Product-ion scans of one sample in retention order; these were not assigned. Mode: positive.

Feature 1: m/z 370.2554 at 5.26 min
69.074   10
86.098   55
118.921   65
162.946   373
184.072   65
222.020   61
262.255   261
361.253   463
370.258   999

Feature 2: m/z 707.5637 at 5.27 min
184.070   10
494.491   20
518.494   13
522.849   7
524.502   163
648.447   5
648.493   262
705.295   8
705.320   20
707.565   999

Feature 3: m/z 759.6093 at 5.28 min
184.073   313
701.558   999

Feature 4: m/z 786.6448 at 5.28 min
86.098   83
86.120   6
184.072   145
198.087   32
540.472   5
715.574   13
726.532   9
728.531   42
768.572   20
784.105   12
784.158   12
786.646   999

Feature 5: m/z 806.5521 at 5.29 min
184.073   309
550.350   36
606.416   19
621.442   23
650.435   26
660.455   29
661.465   466
662.474   20
693.447   24
706.467   19
724.549   41
748.545   19
760.547   38
806.556   999

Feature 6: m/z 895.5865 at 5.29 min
184.073   228
701.559   999
895.591   190

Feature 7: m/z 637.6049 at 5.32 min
59.068   287
184.074   272
195.035   47
210.197   32
467.269   72
467.774   361
467.801   72
527.476   128
547.516   573
577.276   107
581.228   54
581.270   27
605.404   999
605.434   164

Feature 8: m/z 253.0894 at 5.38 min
59.064   415
88.938   24
114.954   28
116.968   739
134.980   67
152.988   35
195.036   999
253.087   67

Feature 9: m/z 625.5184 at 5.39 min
116.967   86
152.991   33
195.036   999
339.293   103
431.354   24
625.518   628

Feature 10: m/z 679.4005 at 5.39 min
59.064   634
184.074   999
185.074   171
186.076   45
621.349   360

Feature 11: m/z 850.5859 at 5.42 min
184.073   316
595.482   13
667.462   12
667.504   16
667.523   73
667.570   14
753.523   93
778.546   18
790.510   91
791.458   37
791.505   50
791.544   18
832.585   567
850.591   999

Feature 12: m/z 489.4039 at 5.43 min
59.064   341
59.074   225
165.091   56
430.379   45
431.346   67
468.760   188
489.403   999

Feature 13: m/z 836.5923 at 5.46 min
184.073   189
776.500   27
778.538   999
818.594   37
833.857   21
836.591   325

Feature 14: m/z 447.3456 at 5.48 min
57.082   84
71.089   182
85.103   187
141.165   304
149.024   636
165.087   188
195.036   204
253.088   220
289.179   377
307.192   129
429.374   249
429.396   77
430.370   77
447.343   999

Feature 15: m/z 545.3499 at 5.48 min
184.092   53
467.310   84
485.350   85
509.334   117
527.334   178
527.356   119
545.347   999

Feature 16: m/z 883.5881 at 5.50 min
184.074   235
671.550   26
689.558   999
823.588   24
883.587   340

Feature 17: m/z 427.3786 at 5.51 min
121.103   144
139.112   309
148.890   240
151.077   81
165.090   745
185.115   999
232.983   200
343.194   364

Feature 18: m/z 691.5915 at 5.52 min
125.001   23
184.073   999
185.076   319
186.078   135
673.558   34
689.363   26

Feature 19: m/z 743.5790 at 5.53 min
184.073   995
185.076   178
560.497   748
683.497   55
684.490   999
741.220   67

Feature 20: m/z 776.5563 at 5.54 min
146.983   49
184.073   79
355.069   37
371.099   39
571.470   104
593.454   999
717.445   979
774.059   53

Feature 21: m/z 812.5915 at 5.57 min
184.073   212
618.186   25
752.522   60
754.534   999
812.592   204

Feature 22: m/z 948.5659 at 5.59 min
184.073   107
753.531   30
754.539   999
948.569   369

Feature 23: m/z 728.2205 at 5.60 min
86.110   21
184.073   999

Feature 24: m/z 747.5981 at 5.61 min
184.074   347
219.170   12
249.973   17
437.331   31
465.346   50
496.354   18
558.482   26
687.508   7
689.554   11
729.590   88
741.548   30
747.592   999

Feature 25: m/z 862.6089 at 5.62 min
184.074   123
520.507   76
538.523   40
643.466   34
802.016   27
802.558   23
804.552   999
844.608   56
862.602   252

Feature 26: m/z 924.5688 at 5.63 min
184.073   114
730.537   999
924.567   260

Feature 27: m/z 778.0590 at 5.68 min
184.072   512
184.083   70
595.459   316
668.249   67
719.459   348
757.557   107
757.574   214
758.547   999

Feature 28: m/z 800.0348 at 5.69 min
184.072   150
186.072   18
219.174   110
476.311   115
477.331   58
502.338   30
527.329   45
647.940   34
795.524   56
800.030   999

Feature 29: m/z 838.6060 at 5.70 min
184.073   168
578.521   70
780.553   999
838.599   206

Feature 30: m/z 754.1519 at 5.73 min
184.071   307
524.319   212
542.491   999
666.485   540
704.586   35
725.556   284

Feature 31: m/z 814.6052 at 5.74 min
184.073   200
631.466   145
755.465   145
756.554   999

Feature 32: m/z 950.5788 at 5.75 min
184.073   101
756.552   999
950.584   277

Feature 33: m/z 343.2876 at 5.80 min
57.073   37
82.070   47
86.099   89
110.099   26
125.002   181
166.065   66
184.072   999
236.236   47
256.273   40
264.268   929
343.289   251

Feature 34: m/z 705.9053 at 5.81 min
86.099   20
125.000   41
184.074   999
185.077   419
186.078   186
687.567   49
703.347   32

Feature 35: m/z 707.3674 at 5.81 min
86.100   20
125.002   96
127.005   22
166.057   23
184.074   999
185.076   499
186.077   289
187.084   42
705.588   169
707.371   35

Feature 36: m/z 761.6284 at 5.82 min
125.002   25
184.074   443
478.315   23
703.575   999
756.558   37
761.635   62

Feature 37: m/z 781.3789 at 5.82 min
125.000   32
184.074   999
185.076   146
779.084   43

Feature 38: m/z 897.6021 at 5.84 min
184.074   262
703.573   999
897.601   126

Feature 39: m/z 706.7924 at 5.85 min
125.000   32
184.073   999
185.076   232
186.078   191
187.080   27
688.571   22
704.330   33

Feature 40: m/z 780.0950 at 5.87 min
125.000   56
184.073   999
778.101   67

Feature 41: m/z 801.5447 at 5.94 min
184.073   999
185.073   84
219.172   716
479.341   66
502.327   123
502.348   180
528.344   74
618.514   197
661.425   86
742.524   230
784.518   176
794.574   73
798.555   79
799.058   116

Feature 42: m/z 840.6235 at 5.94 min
184.073   200
782.568   999

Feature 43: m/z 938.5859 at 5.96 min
184.072   125
744.551   999
938.584   320

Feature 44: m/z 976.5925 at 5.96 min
184.073   108
782.567   999
976.598   246

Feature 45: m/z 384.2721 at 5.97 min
86.099   39
104.109   37
118.921   41
136.931   24
162.947   272
180.956   22
184.074   26
222.020   71
262.255   144
264.267   43
369.266   38
375.268   307
381.143   22
384.273   999

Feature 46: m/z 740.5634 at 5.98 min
125.001   10
184.073   232
313.276   7
528.515   19
546.521   26
557.509   26
597.483   14
599.499   157
681.500   37
692.482   8
711.044   12
738.197   7
738.242   12
740.561   999

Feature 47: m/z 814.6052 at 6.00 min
86.099   25
184.073   648
263.240   23
478.341   47
599.503   53
621.489   145
673.509   81
673.530   24
745.474   46
754.500   82
756.552   999
804.554   89
804.594   41
811.976   55

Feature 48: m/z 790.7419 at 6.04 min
125.002   21
184.074   415
369.352   189
404.387   84
649.528   201
732.554   999
732.603   21
788.043   29
790.732   22

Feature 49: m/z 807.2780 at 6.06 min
86.098   26
125.001   61
184.074   999
185.076   28
804.004   29

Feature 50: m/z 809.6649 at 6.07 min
125.000   36
184.074   999
185.076   381
186.078   242
187.080   39
807.004   85

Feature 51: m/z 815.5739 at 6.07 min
184.073   294
806.569   999
807.574   879
815.574   150

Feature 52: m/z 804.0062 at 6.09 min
184.073   999
185.072   107
541.379   84
782.566   101
783.585   305
801.131   34

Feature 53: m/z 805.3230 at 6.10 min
125.004   62
184.073   999
186.850   33
550.334   57

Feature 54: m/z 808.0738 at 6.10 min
86.099   25
125.000   59
184.074   999
185.077   184
805.005   48

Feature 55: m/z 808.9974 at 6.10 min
86.099   21
125.000   50
184.074   999
185.077   253
186.078   91
806.008   43

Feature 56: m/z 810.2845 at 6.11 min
124.999   53
184.073   999
185.078   293
186.079   172
187.082   27
807.021   31
807.576   25
808.566   73

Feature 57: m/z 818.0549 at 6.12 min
125.001   152
184.073   999
185.074   111
645.477   138
759.548   225
759.572   787
769.446   136
770.473   91
806.570   139
807.578   185
818.053   389

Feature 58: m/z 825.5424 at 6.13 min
184.068   32
184.078   153
550.328   128
642.568   138
766.522   181
766.552   171
825.544   999

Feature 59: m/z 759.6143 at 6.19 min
86.099   35
125.000   90
184.074   999
184.855   27
185.076   364
497.341   24
757.165   114

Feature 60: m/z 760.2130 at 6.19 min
86.098   25
125.000   63
184.074   999
185.076   174
757.171   35

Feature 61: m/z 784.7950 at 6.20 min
86.098   22
125.000   48
184.074   999
185.076   412
186.078   167
782.091   88

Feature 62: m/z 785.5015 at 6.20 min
125.001   41
184.073   999
185.076   402
186.077   235
187.080   29
783.081   32

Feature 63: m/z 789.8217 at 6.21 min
184.074   383
185.081   129
343.204   59
478.327   999
502.328   786
526.319   381
526.341   236
575.494   266
599.498   194
661.425   427
661.457   204
664.266   122
737.448   86
787.026   178

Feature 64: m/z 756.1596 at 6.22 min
184.074   999

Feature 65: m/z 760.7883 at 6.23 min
86.099   34
125.000   79
184.074   999
185.076   539
186.078   300
758.164   138

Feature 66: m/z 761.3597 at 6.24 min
86.099   27
125.000   64
184.073   999
185.076   374
186.077   182
758.157   22

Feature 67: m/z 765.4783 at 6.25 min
623.503   114
624.506   999

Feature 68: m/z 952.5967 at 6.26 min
184.073   124
758.569   999
952.596   169

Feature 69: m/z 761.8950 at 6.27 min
125.001   32
184.073   999
185.077   418
186.078   304
187.081   38
759.166   65

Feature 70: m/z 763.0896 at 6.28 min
125.000   149
127.003   29
184.073   999
185.077   506
186.078   503
187.082   108
187.098   21
499.349   35
761.576   376

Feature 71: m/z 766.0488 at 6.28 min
623.500   100
624.506   999
625.513   67

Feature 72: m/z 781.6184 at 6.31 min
125.001   10
146.981   14
184.074   432
185.078   14
576.505   20
598.487   93
721.474   12
722.484   139
759.562   11
763.633   9
779.056   17
781.616   999

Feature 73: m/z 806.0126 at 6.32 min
184.074   999
185.074   98
505.348   77
623.504   129
650.530   79
746.477   127
747.479   47
747.498   89
747.565   85
747.588   122
784.587   332
785.576   280
785.658   58
786.600   87

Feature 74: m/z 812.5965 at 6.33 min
125.003   7
184.074   130
185.077   51
186.078   41
187.080   10
341.307   18
627.533   210
629.489   11
671.520   8
753.482   23
769.496   6
810.596   12
812.595   999

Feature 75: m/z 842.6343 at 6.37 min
184.073   270
659.499   32
783.488   29
784.583   999
842.623   802

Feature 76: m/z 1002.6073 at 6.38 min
184.072   109
808.582   999
1002.606   167

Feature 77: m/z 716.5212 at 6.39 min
184.073   111
575.502   999
716.530   681

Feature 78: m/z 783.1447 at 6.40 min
86.097   20
125.000   58
184.073   999

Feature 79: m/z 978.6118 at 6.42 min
184.073   122
784.585   999
978.613   160

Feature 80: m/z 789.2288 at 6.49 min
146.983   80
184.073   999
185.075   347
385.308   172
476.811   239
478.328   96
524.318   100
530.542   504
548.544   547
605.515   108
660.947   225
729.476   867
756.515   241
759.553   241

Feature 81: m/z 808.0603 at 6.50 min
125.001   37
184.073   999
748.493   39
808.065   29

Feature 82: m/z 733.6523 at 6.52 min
125.000   29
184.074   999
185.077   324
186.078   134
715.598   42

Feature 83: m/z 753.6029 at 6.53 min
478.333   61
551.497   24
570.519   524
580.537   22
694.450   30
694.515   999
735.554   38

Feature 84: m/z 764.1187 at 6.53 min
570.518   41
579.536   999

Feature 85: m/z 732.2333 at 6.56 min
86.097   24
125.000   44
166.072   22
184.073   999
185.075   85
713.603   37
729.284   44
730.321   36

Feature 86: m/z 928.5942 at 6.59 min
184.073   205
734.566   999
928.598   213

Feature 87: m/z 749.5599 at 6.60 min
184.073   39
266.286   31
267.287   37
279.266   31
280.269   30
364.259   406
365.264   305
385.274   728
386.277   999
508.279   35
509.280   73
608.511   367
731.516   79

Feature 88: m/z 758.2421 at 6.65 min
124.999   40
184.073   999
185.075   28
739.608   28
755.205   24

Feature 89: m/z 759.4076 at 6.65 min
124.999   36
184.073   999
185.075   154
186.078   36

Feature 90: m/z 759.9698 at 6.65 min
125.000   39
184.073   999
185.076   244
186.078   85
741.613   30
758.165   22

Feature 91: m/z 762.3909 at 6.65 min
86.098   20
125.000   45
184.073   999
185.075   266
186.077   82
760.174   40

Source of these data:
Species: Homo sapiens
Material: plasma
Method: QTOF positive mode
Title: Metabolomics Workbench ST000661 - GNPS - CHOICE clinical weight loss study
